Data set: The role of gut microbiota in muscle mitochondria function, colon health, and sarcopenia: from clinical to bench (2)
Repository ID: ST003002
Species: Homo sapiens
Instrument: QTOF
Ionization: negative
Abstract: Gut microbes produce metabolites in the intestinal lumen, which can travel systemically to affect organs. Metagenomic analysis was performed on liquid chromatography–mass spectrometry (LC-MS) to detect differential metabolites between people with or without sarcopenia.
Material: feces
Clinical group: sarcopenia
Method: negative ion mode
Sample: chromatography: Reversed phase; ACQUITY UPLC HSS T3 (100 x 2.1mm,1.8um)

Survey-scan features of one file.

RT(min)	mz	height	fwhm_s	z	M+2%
2.32	293.019	5.4e2	2	-	-
2.32	319.889	5.0e2	3	-	-
2.32	315.001	4.6e2	2	-	-
2.32	85.030	3.5e2	4	-	-
2.33	373.885	6.2e2	2	-	-
2.33	194.044	5.6e2	2	-	-
2.33	280.030	5.2e2	2	-	-
2.33	453.197	4.3e2	2	-	-
2.33	389.096	3.5e2	2	-	-
2.33	344.904	3.1e2	2	-	-
2.33	514.892	2.5e2	9	-	-
2.33	227.139	5.3e2	10	-	-
2.33	180.831	3.3e2	3	-	-
2.34	271.082	1.1e3	4	-	-
2.35	216.124	7.4e2	3	-	-
2.35	168.031	4.5e2	3	-	-
2.35	207.108	4.4e2	2	-	-
2.35	256.096	3.5e2	3	-	-
2.36	329.873	3.9e2	2	-	-
2.37	109.030	7.3e2	4	-	-
2.37	223.842	3.4e2	5	-	-
2.38	713.261	4.3e2	5	-	-
2.38	145.862	4.3e2	48	-	-
2.38	677.284	3.2e2	2	-	-
2.38	117.056	6.0e2	4	-	-
2.38	116.051	5.7e2	3	-	-
2.38	234.077	3.7e2	3	-	-
2.38	578.229	3.0e2	5	-	-
2.39	115.040	3.6e2	12	-	-
2.39	171.066	2.9e2	3	-	-
2.39	323.031	2.4e2	2	-	-
2.40	271.912	8.5e2	3	-	-
2.40	167.033	6.7e2	3	-	-
2.40	81.035	6.1e2	4	-	-
2.40	330.167	4.6e2	2	-	-
2.40	214.880	4.0e2	10	-	-
2.40	245.993	3.5e2	2	-	-
2.41	305.892	1.1e3	3	-	-
2.41	307.889	1.0e3	3	-	-
2.41	153.019	3.7e2	4	-	-
2.41	229.156	3.4e2	3	-	-
2.43	189.076	4.0e2	2	-	-
2.43	251.056	3.1e2	3	-	-
2.43	187.061	6.1e2	3	-	-
2.43	305.033	4.5e2	3	-	-
2.43	208.064	3.7e2	4	-	-
2.43	157.086	3.6e2	2	-	-
2.45	158.847	4.0e2	43	-	-
2.45	201.077	3.9e2	3	-	-
2.46	269.066	7.3e2	3	-	-
2.46	259.129	5.2e2	2	-	-
2.46	232.975	3.9e2	17	-	-
2.46	255.935	3.5e2	11	-	-
2.47	210.900	2.9e2	6	-	-
2.48	197.903	3.8e2	11	-	-
2.48	281.247	2.6e2	6	-	-
2.48	181.839	3.0e2	3	-	-
2.49	179.057	6.7e2	3	-	-
2.49	181.050	6.1e2	4	-	-
2.49	99.045	4.0e2	2	-	-
2.49	220.846	3.1e2	5	-	-
2.49	193.816	3.0e2	15	-	-
2.49	166.866	2.6e2	3	-	-
2.51	198.907	2.8e2	7	-	-
2.52	284.114	1.2e3	3	-	-
2.52	267.936	1.1e3	4	-	-
2.53	269.932	7.9e2	2	-	-
2.53	97.066	6.7e2	4	-	-
2.53	172.098	5.5e2	3	-	-
2.53	195.933	4.3e2	12	-	-
2.53	201.029	2.9e2	3	-	-
2.53	188.035	8.1e2	4	-	-
2.53	305.910	4.7e2	5	-	-
2.53	227.056	4.5e2	5	-	-
2.53	203.833	2.9e2	3	-	-
2.54	303.913	4.4e2	4	-	-
2.54	238.075	4.3e2	3	-	-
2.54	199.062	3.7e2	3	-	-
2.54	190.054	3.6e2	2	-	-
2.54	141.056	2.6e2	3	-	-
2.55	93.035	8.8e2	3	-	-
2.55	329.871	6.1e2	3	-	-
2.56	167.035	4.5e2	2	-	-
2.56	139.040	3.6e2	3	-	-
2.57	345.026	8.9e2	3	-	-
2.57	327.875	7.7e2	2	-	-
2.58	389.912	1.2e3	3	-	-
2.58	217.071	1.1e3	3	-	-
2.58	263.051	1.0e3	3	-	-
2.58	310.053	9.3e2	3	-	-
2.58	288.072	8.7e2	3	-	-
2.58	283.034	8.0e2	3	-	-
2.58	473.142	7.6e2	2	-	-
2.58	323.045	7.3e2	3	-	-
2.58	367.982	7.3e2	3	-	-
2.58	326.019	6.6e2	3	-	-
2.58	449.143	5.2e2	2	-	-
2.58	376.960	4.2e2	2	-	-
2.58	168.030	4.0e2	2	-	-
2.58	299.001	3.9e2	2	-	-
2.58	239.055	3.7e2	8	-	-
2.58	393.893	3.7e2	27	-	-
2.58	398.030	3.6e2	2	-	-
2.59	324.023	6.6e2	3	-	-
2.59	189.077	4.9e2	3	-	-
2.59	955.967	3.4e2	4	-	-
2.59	97.961	3.2e2	9	-	-
2.62	187.098	5.3e2	34	-	-
2.63	232.975	4.4e2	53	-	-
2.63	187.061	6.9e2	4	-	-
2.63	181.838	2.5e2	4	-	-
2.64	243.897	5.7e2	20	-	-
2.65	189.858	4.1e2	77	-	-
2.65	130.943	3.0e2	5	-	-
2.66	329.997	5.8e2	3	-	-
2.67	227.056	5.6e2	3	-	-
2.67	267.091	5.5e2	2	-	-
2.68	214.880	3.2e2	8	-	-
2.68	167.071	5.4e2	3	-	-
2.68	203.886	4.0e2	4	-	-
2.69	319.925	5.2e2	2	-	-
2.69	345.108	3.5e2	2	-	-
2.69	220.847	3.4e2	9	-	-
2.70	317.928	7.9e2	2	-	-
2.70	169.077	5.5e2	4	-	-
2.70	198.907	3.5e2	9	-	-
2.72	145.862	4.2e2	67	-	-
2.72	712.361	4.1e2	2	-	-
2.72	203.832	3.6e2	7	-	-
2.72	245.895	3.2e2	6	-	-
2.73	124.891	3.4e2	19	-	-
2.73	316.151	6.8e2	3	-	-
2.73	213.076	4.8e2	2	-	-
2.73	357.214	3.9e2	3	-	-
2.73	166.865	3.6e2	6	-	-
2.74	355.102	4.7e2	5	-	-
2.74	316.188	4.6e2	2	-	-
2.75	185.082	3.8e2	7	-	-
2.76	203.092	6.1e2	6	-	-
2.76	94.030	5.2e2	3	-	-
2.76	196.062	4.7e2	2	-	-
2.76	210.900	3.2e2	13	-	-
2.76	955.967	2.6e2	2	-	-
2.77	123.045	4.4e2	7	-	-
2.77	184.884	3.9e2	22	-	-
2.77	259.154	3.5e2	2	-	-
2.77	349.940	3.3e2	2	-	-
2.78	243.171	4.4e2	3	-	-
2.78	343.888	7.0e2	2	-	-
2.78	95.050	4.0e2	2	-	-
2.79	341.892	7.4e2	2	-	-
2.79	226.035	6.2e2	3	-	-
2.80	378.139	6.6e2	3	-	-
2.80	351.120	4.6e2	2	-	-
2.81	343.197	3.6e2	3	-	-
2.82	165.020	8.7e2	6	-	-
2.82	199.097	4.9e2	5	-	-
2.82	208.062	3.2e2	3	-	-
2.82	363.940	2.7e2	7	-	-
2.83	269.914	6.2e2	13	-	-
2.83	316.186	4.6e2	2	-	-
2.83	136.078	8.3e2	3	-	-
2.83	486.256	7.6e2	3	-	-
2.83	220.846	3.4e2	4	-	-
2.84	224.056	5.9e2	4	-	-
2.84	203.886	3.5e2	19	-	-
2.85	138.056	7.6e2	3	-	-
2.85	245.093	4.4e2	3	-	-
2.86	203.832	3.5e2	11	-	-
2.86	113.062	3.2e2	2	-	-
2.87	358.197	6.1e2	4	-	-
2.87	229.066	3.8e2	4	-	-
2.87	286.176	3.5e2	2	-	-
2.87	135.046	3.2e2	4	-	-
2.87	351.180	4.8e2	2	-	-
2.88	259.118	5.9e2	5	-	-
2.88	315.086	4.8e2	3	-	-
2.88	361.092	4.3e2	4	-	-
2.88	130.943	2.8e2	7	-	-
2.89	158.847	4.3e2	16	-	-
2.89	119.948	3.0e2	8	-	-
2.89	369.028	2.9e2	2	-	-
2.90	197.764	4.6e2	7	-	-
2.90	357.060	3.9e2	7	-	-
2.90	281.248	3.9e2	4	-	-
2.91	271.155	8.1e2	2	-	-
2.92	180.831	3.1e2	5	-	-
2.92	201.113	2.5e2	4	-	-
2.94	267.066	7.3e2	6	-	-
2.94	261.124	4.2e2	5	-	-
2.95	206.046	7.1e2	3	-	-
2.95	344.182	4.8e2	3	-	-
2.96	359.076	6.7e2	6	-	-
2.96	313.071	5.8e2	9	-	-
2.96	269.081	4.8e2	7	-	-
2.96	181.014	4.6e2	10	-	-
2.96	455.096	4.0e2	10	-	-
2.96	214.880	3.2e2	14	-	-
2.96	319.083	2.9e2	2	-	-
2.97	287.023	8.3e2	3	-	-
